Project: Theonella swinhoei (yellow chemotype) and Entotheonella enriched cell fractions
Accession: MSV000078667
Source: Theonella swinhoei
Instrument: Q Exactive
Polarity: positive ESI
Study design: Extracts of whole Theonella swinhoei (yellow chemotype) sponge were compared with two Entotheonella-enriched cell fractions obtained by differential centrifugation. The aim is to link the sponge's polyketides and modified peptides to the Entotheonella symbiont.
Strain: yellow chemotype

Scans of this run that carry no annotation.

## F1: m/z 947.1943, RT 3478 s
135.117 [250] / 149.023 [999] / 175.133 [253] / 177.164 [321] / 225.043 [375] / 259.242 [479] / 298.274 [886] / 299.062 [429] / 299.280 [351] / 361.273 [327].

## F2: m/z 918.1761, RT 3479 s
133.086 [120] / 149.023 [133] / 165.037 [300] / 175.133 [122] / 225.043 [123] / 271.078 [114] / 283.263 [104] / 299.061 [135] / 309.279 [999] / 310.282 [246].

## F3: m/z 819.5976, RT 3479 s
175.133 [580] / 184.073 [999] / 223.063 [351] / 225.043 [543] / 259.242 [410] / 285.009 [450] / 299.061 [815] / 355.070 [383] / 359.028 [534] / 363.289 [309].

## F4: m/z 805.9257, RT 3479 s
175.133 [156] / 184.073 [268] / 227.200 [118] / 233.175 [88] / 299.062 [108] / 301.141 [316] / 302.144 [123] / 413.266 [999] / 414.269 [619] / 415.273 [126].

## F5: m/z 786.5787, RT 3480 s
175.133 [191] / 184.073 [999] / 191.143 [111] / 225.043 [100] / 233.175 [107] / 299.062 [394] / 359.028 [178] / 393.297 [117] / 394.301 [119] / 396.420 [175].

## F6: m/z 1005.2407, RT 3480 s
149.023 [469] / 177.164 [590] / 225.043 [671] / 259.242 [999] / 260.245 [339] / 299.062 [722] / 355.069 [301] / 359.028 [384] / 361.274 [582] / 363.289 [689].

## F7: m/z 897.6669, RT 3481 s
133.086 [442] / 149.023 [349] / 157.122 [409] / 165.037 [429] / 175.133 [820] / 225.043 [330] / 299.062 [439] / 307.263 [313] / 309.278 [999] / 895.685 [417].

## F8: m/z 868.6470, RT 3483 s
133.086 [381] / 149.023 [547] / 157.122 [453] / 175.133 [999] / 191.143 [467] / 227.200 [511] / 233.174 [398] / 255.232 [318] / 299.061 [323] / 739.448 [462].

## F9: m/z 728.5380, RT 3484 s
157.122 [364] / 168.078 [238] / 175.133 [999] / 223.064 [449] / 224.064 [206] / 225.043 [381] / 233.175 [510] / 239.095 [231] / 299.061 [266] / 726.625 [198].

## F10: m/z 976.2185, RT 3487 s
135.117 [114] / 149.023 [999] / 167.034 [138] / 177.164 [182] / 225.043 [249] / 259.242 [186] / 285.009 [106] / 299.062 [282] / 307.263 [142] / 359.029 [150].

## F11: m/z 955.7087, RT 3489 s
133.086 [566] / 149.023 [999] / 157.122 [383] / 175.133 [739] / 225.043 [761] / 264.268 [336] / 285.009 [344] / 299.061 [799] / 307.263 [330] / 359.029 [448].

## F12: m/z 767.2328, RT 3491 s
167.034 [216] / 175.133 [999] / 177.164 [271] / 184.073 [471] / 185.080 [274] / 189.164 [140] / 199.169 [121] / 227.201 [186] / 233.175 [471] / 307.262 [159].

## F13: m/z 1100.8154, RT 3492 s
167.056 [413] / 177.164 [312] / 225.043 [630] / 239.095 [343] / 285.009 [652] / 299.062 [999] / 355.070 [522] / 359.028 [816] / 415.176 [718] / 689.510 [323].

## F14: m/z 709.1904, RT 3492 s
149.023 [130] / 157.122 [390] / 175.133 [999] / 177.164 [106] / 227.200 [592] / 228.204 [108] / 233.174 [459] / 259.242 [104] / 291.216 [115] / 691.309 [177].

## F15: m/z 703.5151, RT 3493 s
149.023 [375] / 157.122 [393] / 175.133 [999] / 227.200 [332] / 233.174 [510] / 312.326 [491] / 313.329 [138] / 535.242 [197] / 563.376 [141] / 679.461 [183].

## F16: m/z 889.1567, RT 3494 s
225.043 [332] / 283.263 [378] / 299.062 [357] / 309.279 [288] / 359.028 [376] / 591.260 [999] / 592.264 [567] / 608.263 [266] / 609.270 [903] / 610.273 [486].

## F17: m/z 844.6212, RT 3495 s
175.133 [961] / 225.043 [559] / 233.175 [593] / 255.232 [363] / 283.263 [999] / 299.062 [574] / 307.263 [545] / 309.279 [490] / 355.070 [307] / 359.029 [294].

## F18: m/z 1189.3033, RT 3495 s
91.058 [528] / 149.023 [999] / 167.034 [135] / 167.056 [347] / 225.043 [276] / 239.095 [245] / 285.009 [240] / 299.061 [408] / 300.062 [153] / 359.028 [219].

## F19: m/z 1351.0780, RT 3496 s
125.133 [175] / 135.117 [473] / 177.164 [760] / 189.164 [316] / 259.242 [999] / 260.245 [213] / 261.258 [173] / 361.273 [428] / 363.289 [683] / 364.292 [152].

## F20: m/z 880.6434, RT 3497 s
133.086 [937] / 149.024 [855] / 157.122 [485] / 175.133 [965] / 225.043 [915] / 285.009 [454] / 299.062 [999] / 307.263 [604] / 327.289 [762] / 531.239 [590].

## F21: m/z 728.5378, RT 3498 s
157.122 [379] / 167.034 [181] / 168.078 [415] / 175.133 [999] / 177.164 [134] / 225.042 [147] / 233.175 [501] / 259.242 [163] / 299.061 [146] / 363.289 [152].

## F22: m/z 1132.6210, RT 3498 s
184.073 [651] / 212.103 [999] / 225.043 [619] / 258.108 [923] / 259.091 [573] / 299.062 [944] / 340.162 [725] / 355.070 [481] / 359.028 [701] / 487.215 [817].

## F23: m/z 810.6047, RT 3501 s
115.076 [683] / 117.091 [854] / 149.023 [214] / 157.122 [282] / 175.133 [570] / 184.073 [451] / 196.073 [236] / 233.175 [223] / 411.362 [999] / 412.366 [321].

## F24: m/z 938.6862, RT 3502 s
133.086 [338] / 149.023 [288] / 225.043 [400] / 299.061 [458] / 359.028 [241] / 411.362 [999] / 412.365 [270] / 436.310 [226] / 454.321 [359] / 455.320 [345].

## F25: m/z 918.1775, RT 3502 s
133.086 [803] / 149.023 [641] / 175.133 [779] / 225.043 [999] / 299.062 [897] / 307.263 [534] / 309.279 [964] / 536.242 [914] / 563.228 [693] / 623.251 [656].

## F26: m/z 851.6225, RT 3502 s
133.086 [258] / 149.023 [545] / 175.133 [432] / 191.143 [999] / 285.009 [253] / 299.062 [348] / 359.028 [266] / 589.345 [367] / 739.449 [414] / 740.451 [230].

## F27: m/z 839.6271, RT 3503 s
117.091 [256] / 149.023 [135] / 157.122 [98] / 175.133 [184] / 222.089 [99] / 227.200 [136] / 411.362 [999] / 412.365 [392] / 689.511 [191] / 690.515 [93].

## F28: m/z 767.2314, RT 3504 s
167.034 [249] / 175.133 [999] / 177.164 [139] / 184.073 [247] / 185.081 [282] / 227.200 [236] / 233.175 [493] / 307.263 [150] / 341.305 [240] / 411.362 [378].

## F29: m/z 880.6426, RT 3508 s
133.086 [945] / 149.023 [999] / 157.122 [440] / 175.133 [863] / 225.043 [895] / 285.010 [428] / 299.061 [861] / 307.263 [592] / 359.028 [452] / 411.362 [412].

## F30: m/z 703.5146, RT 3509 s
149.023 [140] / 157.122 [177] / 175.133 [424] / 227.201 [126] / 233.175 [192] / 312.326 [215] / 479.180 [247] / 535.243 [999] / 536.246 [453] / 537.245 [122].

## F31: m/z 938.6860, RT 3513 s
133.086 [222] / 149.023 [238] / 225.043 [368] / 239.095 [158] / 285.009 [179] / 299.062 [392] / 307.263 [168] / 359.028 [209] / 411.362 [999] / 412.365 [193].

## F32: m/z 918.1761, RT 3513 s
133.086 [667] / 149.023 [652] / 175.133 [672] / 225.043 [754] / 283.018 [914] / 283.263 [492] / 299.061 [812] / 307.263 [499] / 309.279 [999] / 641.298 [420].

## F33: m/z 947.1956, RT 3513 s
133.086 [579] / 149.023 [999] / 175.133 [605] / 225.043 [891] / 259.242 [721] / 299.061 [878] / 359.028 [459] / 363.289 [727] / 462.189 [761] / 688.622 [658].

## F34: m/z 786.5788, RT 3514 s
175.133 [146] / 184.073 [999] / 191.143 [429] / 259.242 [141] / 363.289 [202] / 383.086 [109] / 394.301 [86] / 509.227 [296] / 533.191 [114] / 659.332 [417].

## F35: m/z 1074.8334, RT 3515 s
91.058 [159] / 149.023 [999] / 150.027 [79] / 167.034 [128] / 177.164 [94] / 259.242 [107] / 285.009 [98] / 299.061 [96] / 359.028 [67] / 363.289 [86].

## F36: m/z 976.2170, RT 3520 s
149.023 [945] / 167.034 [120] / 191.143 [999] / 225.043 [206] / 299.062 [207] / 359.028 [110] / 549.259 [205] / 699.363 [343] / 793.404 [122] / 849.467 [254].

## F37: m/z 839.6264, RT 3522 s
117.091 [999] / 149.023 [281] / 157.122 [360] / 175.133 [656] / 227.200 [509] / 233.174 [249] / 411.362 [519] / 689.511 [681] / 690.514 [369] / 691.523 [249].

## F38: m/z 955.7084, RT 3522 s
133.086 [483] / 149.023 [999] / 157.122 [363] / 175.133 [834] / 225.043 [641] / 233.175 [311] / 299.061 [654] / 324.289 [323] / 355.070 [330] / 359.028 [344].

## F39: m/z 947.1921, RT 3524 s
133.086 [496] / 149.023 [999] / 175.133 [600] / 225.043 [791] / 259.242 [473] / 298.274 [805] / 299.062 [770] / 359.028 [434] / 363.289 [666] / 688.622 [506].

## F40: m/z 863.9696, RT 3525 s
223.063 [883] / 225.042 [972] / 233.175 [587] / 259.242 [494] / 283.263 [738] / 299.062 [999] / 307.263 [936] / 359.028 [473] / 363.289 [565] / 680.498 [512].

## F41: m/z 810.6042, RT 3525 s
113.060 [220] / 115.076 [826] / 117.091 [999] / 135.081 [207] / 149.023 [282] / 157.122 [305] / 175.133 [600] / 184.074 [323] / 233.175 [247] / 549.259 [313].

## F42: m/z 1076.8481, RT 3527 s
89.060 [63] / 91.058 [101] / 113.060 [55] / 149.023 [999] / 150.027 [97] / 167.034 [133] / 177.164 [77] / 259.242 [87] / 299.061 [58] / 363.289 [92].

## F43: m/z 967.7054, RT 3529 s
167.056 [434] / 225.043 [697] / 239.095 [412] / 285.009 [598] / 299.062 [999] / 300.062 [370] / 355.070 [438] / 359.028 [857] / 360.028 [359] / 413.266 [377].

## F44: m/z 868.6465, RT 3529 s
133.086 [354] / 149.023 [459] / 157.122 [500] / 175.133 [999] / 191.143 [543] / 227.201 [391] / 233.175 [400] / 299.062 [239] / 307.263 [229] / 685.348 [830].

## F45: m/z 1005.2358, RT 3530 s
149.023 [633] / 177.164 [462] / 191.143 [414] / 225.043 [734] / 259.242 [759] / 285.010 [297] / 299.062 [809] / 359.028 [475] / 363.289 [999] / 614.624 [314].

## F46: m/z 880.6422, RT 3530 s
133.086 [840] / 149.024 [867] / 157.122 [471] / 175.133 [827] / 225.043 [848] / 299.062 [999] / 307.263 [603] / 355.070 [408] / 355.320 [547] / 622.613 [478].

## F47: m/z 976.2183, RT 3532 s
149.023 [999] / 150.027 [79] / 167.034 [143] / 191.143 [673] / 225.043 [104] / 299.061 [113] / 313.274 [84] / 549.259 [155] / 699.364 [240] / 849.468 [161].

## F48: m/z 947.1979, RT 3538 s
149.023 [999] / 167.034 [135] / 175.133 [98] / 225.043 [135] / 283.019 [199] / 298.274 [90] / 299.062 [153] / 363.289 [100] / 688.622 [593] / 689.624 [233].

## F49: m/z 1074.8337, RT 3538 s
89.060 [69] / 91.058 [163] / 149.023 [999] / 167.034 [144] / 177.164 [73] / 259.242 [94] / 285.009 [92] / 299.062 [92] / 363.289 [95] / 555.396 [106].

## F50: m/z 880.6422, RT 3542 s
133.086 [845] / 149.023 [657] / 157.122 [502] / 175.133 [834] / 223.063 [619] / 225.042 [971] / 285.009 [490] / 299.062 [999] / 307.263 [533] / 355.070 [534].

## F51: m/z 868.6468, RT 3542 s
133.086 [313] / 149.023 [436] / 157.122 [515] / 175.133 [999] / 191.143 [324] / 227.200 [358] / 233.175 [404] / 643.355 [479] / 644.358 [245] / 699.418 [373].

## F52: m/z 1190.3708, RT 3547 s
91.058 [245] / 149.023 [999] / 150.027 [101] / 167.034 [127] / 167.055 [141] / 225.043 [118] / 239.095 [83] / 285.009 [149] / 299.061 [192] / 359.028 [125].

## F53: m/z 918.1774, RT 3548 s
133.086 [665] / 149.023 [999] / 157.122 [401] / 175.133 [790] / 225.043 [875] / 299.062 [834] / 307.263 [482] / 359.029 [410] / 547.234 [549] / 607.254 [449].

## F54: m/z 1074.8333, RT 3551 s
91.058 [122] / 149.023 [999] / 150.027 [72] / 167.034 [145] / 177.164 [74] / 259.242 [103] / 285.009 [70] / 299.061 [70] / 363.289 [96] / 555.396 [83].

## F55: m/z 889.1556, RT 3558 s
167.056 [497] / 225.043 [700] / 239.095 [550] / 285.009 [538] / 299.062 [823] / 359.028 [999] / 537.250 [372] / 567.297 [392] / 591.260 [555] / 611.287 [892].

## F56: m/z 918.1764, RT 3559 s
133.086 [714] / 149.023 [742] / 157.122 [427] / 167.056 [429] / 175.133 [767] / 225.043 [927] / 285.009 [424] / 299.062 [999] / 307.263 [449] / 359.028 [509].

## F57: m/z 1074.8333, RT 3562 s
91.058 [103] / 149.023 [999] / 150.027 [73] / 167.034 [139] / 177.164 [77] / 259.242 [97] / 285.009 [57] / 299.061 [60] / 363.289 [100] / 555.396 [89].

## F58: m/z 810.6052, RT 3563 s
113.060 [223] / 115.076 [843] / 117.091 [999] / 133.086 [175] / 149.023 [250] / 157.122 [299] / 175.133 [612] / 184.073 [172] / 233.174 [258] / 309.278 [186].

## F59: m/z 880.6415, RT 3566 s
133.086 [669] / 149.023 [614] / 157.122 [467] / 175.133 [804] / 223.064 [871] / 225.042 [999] / 285.009 [417] / 299.062 [903] / 359.028 [399] / 363.289 [423].

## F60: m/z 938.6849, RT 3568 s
133.086 [748] / 149.023 [516] / 223.063 [463] / 225.043 [970] / 296.294 [946] / 299.061 [999] / 307.263 [500] / 314.305 [875] / 359.028 [563] / 680.657 [600].
